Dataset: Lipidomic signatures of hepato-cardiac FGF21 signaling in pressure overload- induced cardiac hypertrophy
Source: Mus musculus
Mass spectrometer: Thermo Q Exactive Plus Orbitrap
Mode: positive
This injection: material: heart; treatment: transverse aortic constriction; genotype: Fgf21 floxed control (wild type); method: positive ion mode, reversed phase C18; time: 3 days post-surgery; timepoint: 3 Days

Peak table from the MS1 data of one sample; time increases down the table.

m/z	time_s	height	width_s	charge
842.5667	721	2.6e5	13	1
864.5492	722	6.1e4	11	-
631.4702	727	2.0e5	10	-
610.5411	728	7.2e5	10	1
615.4964	729	6.7e5	10	1
195.1225	729	1.4e5	5	-
838.6321	729	1.1e6	19	1
632.4733	729	7.6e4	10	-
638.5723	729	6.6e4	15	-
860.6140	732	8.6e4	18	-
805.5944	734	9.1e4	14	-
720.5548	735	1.2e6	13	1
730.5754	735	8.6e5	14	1
864.6479	735	4.0e5	23	1
742.5364	735	1.7e5	13	1
872.6850	735	7.4e4	20	1
804.5906	737	1.6e5	15	-
836.6141	738	5.4e5	29	1
800.5569	743	1.5e5	15	1
778.5754	745	9.1e5	16	1
195.1226	746	1.4e5	20	-
657.4857	747	3.4e5	11	1
720.6502	747	1.2e5	10	1
339.2888	747	9.6e4	12	-
678.6031	748	1.7e5	11	1
664.5876	748	1.7e5	11	1
337.2730	748	8.5e4	12	-
619.5298	748	7.3e4	12	-
756.6353	749	1.6e5	12	1
651.6401	749	8.7e4	10	1
601.5194	749	7.7e4	11	-
574.5561	750	1.0e6	11	1
614.5485	750	5.7e5	11	1
650.6196	750	3.9e5	11	1
679.6713	750	2.3e5	11	1
693.6870	750	2.1e5	10	1
778.6160	750	1.6e5	12	1
773.6536	751	9.3e5	17	-
636.6037	751	2.7e5	11	1
754.5752	752	2.9e5	16	1
762.6570	753	2.1e5	17	1
513.8426	754	8.8e4	169	-
808.5858	754	3.2e5	15	1
761.6538	755	4.9e5	17	-
783.6359	757	6.4e4	15	-
768.5521	757	7.0e5	18	1
790.5340	757	2.1e5	17	1
842.6543	758	6.3e4	27	-
195.1226	759	1.4e5	10	-
660.5569	759	6.4e4	14	-
605.5508	760	7.4e4	16	-
846.6370	761	7.2e4	32	1
211.1934	766	2.0e5	69	-
195.1227	766	1.4e5	15	-
774.5915	766	7.0e4	17	-
1359.8498	769	7.7e4	14	1
767.5790	769	6.9e4	16	-
1337.8679	769	6.2e4	12	1
213.1904	771	6.8e4	65	-
227.2060	773	8.5e4	67	-
796.5855	778	1.2e6	12	1
592.5666	778	2.3e5	10	1
818.5676	778	2.0e5	13	1
793.6128	778	1.3e5	11	1
1311.8515	778	6.5e4	8	1
869.6766	779	1.4e5	11	1
870.6969	779	1.3e5	9	1
574.5558	779	1.2e5	10	-
856.6811	779	1.2e5	10	1
828.6499	779	1.2e5	11	1
1333.8333	779	1.0e5	9	1
880.6128	779	7.8e4	12	-
853.6763	780	1.0e5	9	1
855.6608	780	9.5e4	9	1
898.7283	780	9.5e4	9	1
636.5564	780	8.8e4	19	-
912.7438	780	7.5e4	9	-
808.6662	780	6.2e4	9	-
696.6497	781	1.3e5	16	-
644.5977	781	1.2e5	6	-
793.5937	781	7.3e4	35	-
687.5752	781	6.9e4	10	-
354.2845	782	3.0e5	219	1
822.6010	782	2.1e5	15	1
178.1588	782	1.5e5	217	-
831.6946	783	8.5e5	9	1
195.1225	783	1.3e5	30	-
813.6844	784	4.2e5	13	1
794.5675	784	2.5e5	11	1
876.6473	784	1.9e5	16	1
805.6792	785	4.9e5	7	1
568.5662	785	1.9e5	5	-
748.5120	786	1.6e5	8	-
756.5910	786	1.2e5	8	-
598.8090	786	8.8e4	8	-
756.5142	786	8.6e4	4	3
288.1800	786	6.9e4	230	-
256.2994	786	6.8e4	15	-
617.4666	786	6.6e4	110	-
167.1541	787	6.7e5	281	-
662.5720	787	5.5e5	5	1
798.6014	787	3.6e5	7	1
623.6196	787	3.2e5	17	1
792.5533	787	2.5e5	42	1
610.6243	787	2.2e5	26	1
599.5033	787	2.1e5	16	1
424.3627	787	1.9e5	34	-
468.3891	787	1.6e5	28	-
1204.7766	787	1.1e5	11	1
515.4239	787	1.1e5	25	-
1187.7496	787	1.1e5	9	1
600.4680	787	1.0e5	25	-
562.4030	787	1.0e5	19	-
872.6798	787	1.0e5	9	-
284.3306	787	9.9e4	147	-
658.5103	787	8.5e4	27	-
458.3472	787	7.9e4	27	-
748.0097	787	7.4e4	7	-
856.5824	787	6.9e4	20	-
609.6037	787	6.9e4	10	-
506.3324	787	6.2e4	87	-
529.4138	787	6.1e4	14	-
874.6676	788	8.4e5	10	1
746.6061	788	5.8e5	13	1
742.5746	788	3.4e5	7	-
526.4312	788	2.3e5	23	-
570.4574	788	1.9e5	27	-
848.6178	788	1.5e5	10	-
512.4154	788	1.4e5	33	-
614.4838	788	1.4e5	27	-
613.9290	788	1.3e5	6	-
556.4418	788	1.1e5	33	-
820.5837	788	9.4e4	15	-
408.3678	788	9.0e4	33	-
628.4995	788	7.5e4	16	-
634.4527	788	7.3e4	108	-
226.1587	788	7.3e4	179	-
256.2630	788	6.9e4	268	-
466.4096	788	6.5e4	20	-
848.6519	790	1.1e6	9	1
666.6871	790	1.1e6	14	1
762.6016	790	7.0e5	18	1
825.6832	790	4.3e5	8	1
438.3784	790	2.7e5	27	1
792.5902	790	1.5e5	33	-
791.6259	790	1.2e5	16	-
584.4731	790	1.0e5	22	-
806.6420	790	7.8e4	16	-
356.2426	790	6.8e4	208	-
402.3573	790	6.7e4	28	-
826.5709	792	1.4e6	8	1
786.6013	792	1.0e6	23	1
772.6218	792	7.7e5	9	-
810.6000	792	7.5e5	22	1
759.6378	792	6.4e5	24	1
864.6470	792	5.5e5	7	1
758.5697	792	4.4e5	32	1
860.6844	792	2.7e5	7	-
482.4047	792	2.7e5	34	1
818.6409	792	2.0e5	12	1
756.6258	792	2.0e5	12	1
786.6562	792	1.9e5	19	-
784.5862	792	1.8e5	29	1
790.5746	792	1.7e5	21	1
496.4204	792	1.6e5	25	-
185.9832	792	1.5e5	227	-
846.6693	792	1.4e5	8	-
812.6713	792	1.1e5	11	-
720.5906	792	1.0e5	30	-
302.1956	792	8.8e4	316	-
813.6200	792	7.9e4	11	-
488.3575	792	7.6e4	34	-
597.6010	792	6.4e4	8	-
806.5697	793	9.6e5	34	1
840.6474	793	8.6e5	18	1
821.6497	793	5.6e5	10	1
452.3940	793	1.6e5	27	-
540.4469	793	1.3e5	22	-
822.6354	793	1.3e5	8	-
326.3778	793	8.0e4	125	-
422.3834	793	8.0e4	21	-
458.3110	793	7.3e4	50	-
400.3780	793	7.3e4	29	-
244.1904	793	6.5e4	183	-
269.2470	793	6.4e4	147	-
824.6139	795	2.2e5	15	-
430.3885	795	1.8e5	26	-
487.5061	795	1.5e5	24	-
852.6474	795	1.4e5	12	-
848.5535	795	1.1e5	6	-
459.4748	795	9.8e4	31	-
836.5431	795	8.0e4	39	-
502.3369	795	6.6e4	34	-
195.1854	795	6.4e4	176	-
368.4243	796	7.1e5	45	-
612.5926	796	5.5e5	5	-
734.5696	796	3.9e5	28	1
866.6631	796	3.3e5	24	-
341.3044	796	3.0e5	7	-
770.6039	796	1.4e5	13	-
708.4955	796	1.1e5	49	-
714.5841	796	1.0e5	18	-
372.3466	796	7.7e4	111	-
478.3008	796	7.2e4	26	-
430.2796	796	6.7e4	211	-
184.9854	796	6.5e4	218	-
782.6033	798	1.1e6	9	-
239.2245	798	1.2e5	80	-
334.2215	798	9.5e4	184	-
597.6121	798	6.6e4	15	-
237.1480	798	6.3e4	25	-
610.5765	798	6.2e4	22	-
760.5857	800	1.2e6	21	1
807.6092	800	1.1e6	11	-
391.2835	800	4.3e5	28	1
822.6006	800	4.0e5	9	-
770.6502	800	3.5e5	11	-
782.5697	800	2.7e5	30	1
450.3572	800	1.6e5	27	-
408.2952	800	7.7e4	84	-
450.3059	800	7.7e4	94	-
213.1903	800	7.3e4	7	-
624.4179	800	6.8e4	8	-
824.6514	802	8.2e5	9	1
828.6468	802	8.2e5	13	1
514.5342	802	6.1e5	31	1
775.6688	802	4.9e5	6	-
371.3148	802	3.6e5	28	-
478.3886	802	2.9e5	21	1
802.5724	802	2.2e5	11	-
492.4042	802	1.6e5	22	-
854.6629	802	1.5e5	8	1
798.6371	802	1.2e5	7	-
472.4355	802	6.9e4	32	-
916.6780	804	8.3e5	6	1
718.6105	804	7.7e5	10	1
850.6683	804	5.1e5	9	1
779.5936	804	2.2e5	55	-
830.5686	804	1.4e5	35	-
396.4557	804	1.2e5	31	-
416.3730	804	9.8e4	100	-
352.3051	804	9.7e4	108	-
668.6186	804	9.0e4	54	-
298.3463	804	8.4e4	105	-
845.7204	806	1.1e6	6	1
313.2729	806	2.4e5	9	-
744.6269	806	2.0e5	12	1
543.5690	806	1.2e5	29	-
522.5970	806	1.1e5	50	-
529.4141	806	6.8e4	83	-
800.6516	808	1.3e6	10	1
732.5903	808	8.3e5	9	1
819.6927	808	4.7e5	7	-
826.6663	808	3.9e5	9	1
848.6844	808	3.3e5	7	-
825.6223	808	2.4e5	12	-
688.5873	809	1.2e6	5	-
874.6999	809	1.0e6	8	1
341.3042	809	7.1e5	5	-
1363.9241	809	5.0e5	7	1
812.6162	809	1.7e5	17	-
604.6026	809	1.7e5	13	-
339.3442	809	8.5e4	31	-
424.4869	811	7.7e5	37	1
838.6284	811	6.0e5	10	1
339.2886	811	5.6e5	8	-
808.6224	811	3.8e5	6	-
839.6985	811	3.6e5	6	-
680.6185	811	2.9e5	8	-
778.5722	811	2.8e5	4	-
603.5346	811	2.6e5	8	-
722.6654	811	1.7e5	8	-
818.6041	811	1.5e5	10	-
512.5036	811	1.0e5	52	-
764.6403	811	9.2e4	8	-
848.6151	812	7.1e5	6	1
1319.8982	812	4.1e5	6	1
542.5656	812	2.3e5	34	-
327.0079	812	6.5e4	83	-
892.6782	814	3.4e5	8	1
846.6209	814	1.5e5	13	1
748.5859	815	1.1e6	7	-
643.5270	815	6.1e5	8	1
866.6632	815	4.1e5	7	1
695.4994	815	1.0e5	49	-
762.6371	815	9.7e4	9	-
460.2684	815	7.1e4	75	-
758.6064	817	1.3e6	7	1
664.5878	817	1.1e6	5	-
796.5829	817	5.6e5	6	-
714.5881	817	7.7e4	43	-
474.2679	817	6.3e4	16	-
746.6087	819	9.7e5	8	-
868.6788	819	7.2e5	10	1
800.6170	819	5.9e5	8	-
709.5150	819	3.3e5	40	1
698.2551	819	2.2e5	6	-
756.6357	819	1.7e5	12	1
638.6083	819	1.6e5	52	1
744.5911	819	1.2e5	9	-
798.6821	819	9.2e4	9	-
642.5798	821	1.4e6	9	-
816.7035	821	1.2e6	7	1
850.6319	821	4.2e5	5	1
864.6450	821	1.2e5	13	-
790.6886	823	1.4e6	7	1
825.6200	823	4.3e5	10	-
811.6670	823	2.7e5	7	-
779.5572	823	8.1e4	29	-
904.6787	824	2.5e5	6	1
909.7077	824	1.5e5	7	-
706.6345	824	1.3e5	11	-
664.5877	825	1.1e6	4	-
787.6064	825	1.6e5	19	-
732.6268	825	9.5e4	12	-
582.5930	825	9.2e4	66	-
666.4642	825	8.0e4	26	-
892.6545	825	6.4e4	4	-
184.0732	826	7.8e5	6	-
833.7097	826	7.0e5	5	1
721.5070	826	5.1e5	26	1
859.7378	826	2.7e5	4	-
826.6300	826	1.8e5	8	1
707.4912	826	1.8e5	40	-
840.6439	826	1.0e5	7	-
824.1677	826	8.5e4	6	-
902.6989	826	7.6e4	5	-
420.3186	826	7.3e4	6	-
830.6628	827	6.9e5	9	1
804.6486	827	3.5e5	8	1
858.6372	827	2.4e5	4	-
180.1381	827	1.5e5	285	-
830.6449	827	9.9e4	4	-
570.5969	827	7.4e4	26	-
596.5975	828	5.4e5	5	1
651.6513	828	2.4e5	7	1
800.6184	828	2.3e5	5	-
156.1382	828	1.0e5	309	-
876.6843	828	9.6e4	5	-
881.6236	828	8.2e4	9	-
894.6939	828	6.2e4	6	-
680.7031	829	1.1e6	8	1
593.5982	829	8.3e5	8	1
694.7187	829	5.7e5	8	1
832.6213	829	5.6e5	4	1
808.6217	829	3.8e5	5	1
862.6319	830	2.3e5	3	-
1136.8038	830	2.1e5	3	-
694.4959	830	2.1e5	52	-
778.5537	830	1.3e5	36	-
908.6439	830	1.2e5	11	1
812.6978	830	7.3e4	3	-
708.5116	830	6.9e5	62	-
666.6398	830	3.9e5	4	1
742.6199	830	9.2e4	68	1
630.5798	833	7.1e5	4	-
709.7186	833	6.1e5	4	-
652.6359	833	3.4e5	4	-
685.4358	833	1.1e5	28	-
740.6406	833	8.5e4	6	-
269.2471	833	6.2e4	53	-
640.6244	834	6.2e5	7	1
810.6365	834	1.5e5	5	-
798.6820	836	1.2e6	4	1
758.6062	836	1.1e6	7	1
664.4572	836	1.0e6	59	1
776.6528	836	7.8e5	12	1
832.2406	836	7.7e5	4	1
732.5907	836	7.4e5	5	1
820.6635	836	6.5e5	4	-
780.6710	836	3.3e5	4	-
681.4837	836	2.4e5	59	1
780.5874	836	2.1e5	7	1
754.5727	836	1.6e5	7	-
802.6695	837	5.3e5	12	1
830.7073	837	4.1e5	3	-
852.6885	837	2.0e5	7	-
834.6363	837	1.2e5	5	-
766.6550	837	1.1e5	4	-
238.2122	837	7.6e4	11	-
757.6387	837	7.2e4	30	-
384.2740	837	7.2e4	138	-
502.4112	837	7.1e4	8	-
492.3529	837	6.2e4	13	-
624.6403	838	1.2e6	66	1
721.7180	838	1.2e6	5	1
656.5943	838	9.1e5	5	-
735.7338	838	8.3e5	5	-
692.6662	838	8.3e5	5	-
638.6559	838	5.8e5	63	-
678.6505	838	4.9e5	7	-
693.6868	838	3.8e5	7	-
778.5902	838	3.4e5	57	-
838.6318	838	2.5e5	6	-
676.6716	838	1.6e5	64	1
690.6873	838	9.6e4	39	-
792.6711	838	8.0e4	5	-
182.1902	838	7.1e4	295	-
668.6938	838	6.5e4	33	-
567.5736	838	6.3e4	37	-
